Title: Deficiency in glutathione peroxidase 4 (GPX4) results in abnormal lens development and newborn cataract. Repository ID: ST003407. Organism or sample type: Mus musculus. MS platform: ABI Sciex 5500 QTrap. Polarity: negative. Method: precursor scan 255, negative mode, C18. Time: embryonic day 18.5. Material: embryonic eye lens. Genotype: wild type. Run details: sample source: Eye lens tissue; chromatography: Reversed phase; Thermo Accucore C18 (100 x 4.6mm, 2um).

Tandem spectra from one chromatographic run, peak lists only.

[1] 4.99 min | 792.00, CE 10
172.11,"250" 299.25,"999" 300.24,"264" 312.21,"307" 349.10,"300" 359.05,"307" 373.07,"307" 403.21,"357" 414.92,"407" 422.00,"285" 424.95,"350" 430.04,"228" 432.93,"271" 454.92,"243" 456.93,"235" 495.94,"243" 501.95,"307" 505.96,"371" 518.89,"371" 521.95,"535" 525.91,"428" 531.90,"278" 538.97,"250" 547.99,"235" 567.93,"278" 585.85,"257" 587.92,"321" 603.92,"300" 607.96,"400" 665.88,"278" 671.81,"500" 692.05,"264" 731.96,"514" 751.84,"328" 771.95,"585" 791.95,"820"

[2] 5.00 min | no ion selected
359.00,"33" 388.00,"43" 400.06,"107" 418.83,"29" 444.44,"51" 452.10,"313" 463.00,"37" 480.28,"379" 490.27,"78" 524.26,"37" 531.71,"49" 540.29,"999" 613.67,"29"

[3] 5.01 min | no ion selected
301.81,"23" 343.14,"51" 358.96,"51" 363.21,"26" 369.00,"21" 399.26,"37" 424.43,"36" 444.23,"36" 452.17,"719" 480.15,"267" 511.50,"27" 519.88,"43" 524.29,"27" 540.31,"999" 551.36,"29" 612.25,"21" 620.00,"24" 820.09,"26"

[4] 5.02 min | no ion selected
338.62,"32" 358.87,"22" 399.89,"20" 444.57,"84" 452.33,"431" 480.16,"262" 490.58,"69" 524.50,"21" 540.29,"999"

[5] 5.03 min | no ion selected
322.17,"46" 337.67,"38" 358.77,"31" 405.00,"38" 433.75,"21" 444.23,"139" 452.26,"999" 480.21,"285" 490.14,"56" 523.05,"57" 540.25,"971"

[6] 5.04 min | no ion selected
323.18,"26" 337.92,"45" 399.83,"24" 423.29,"37" 444.78,"85" 452.19,"429" 480.27,"133" 491.41,"21" 520.21,"22" 540.36,"999"

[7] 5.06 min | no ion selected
317.88,"22" 323.48,"25" 358.42,"47" 444.00,"51" 452.18,"506" 480.15,"316" 497.92,"24" 540.30,"999"

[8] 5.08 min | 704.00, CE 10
113.15,"488" 298.98,"465" 304.05,"372" 312.29,"232" 327.00,"279" 347.04,"999" 366.10,"325" 366.95,"232" 378.00,"325" 384.87,"279" 390.85,"418" 400.10,"767" 406.95,"279" 419.91,"627" 436.88,"232" 445.97,"349" 495.92,"279" 497.90,"279" 499.94,"372" 527.92,"418" 537.86,"232" 539.85,"558" 543.99,"418" 557.90,"511" 560.01,"558" 579.85,"279" 596.00,"418" 603.89,"488" 623.91,"651" 643.95,"465" 658.12,"372" 663.84,"999" 683.86,"465" 686.22,"279" 703.90,"488" 704.15,"232"

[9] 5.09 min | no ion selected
358.94,"25" 443.80,"35" 452.26,"319" 480.29,"300" 540.34,"999"

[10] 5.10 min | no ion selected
444.43,"22" 452.16,"425" 480.21,"250" 531.33,"21" 540.34,"999"

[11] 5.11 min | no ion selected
444.34,"24" 452.25,"244" 480.26,"164" 520.50,"32" 540.24,"999"

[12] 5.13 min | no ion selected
358.50,"20" 401.15,"38" 452.20,"383" 480.34,"157" 540.32,"999"
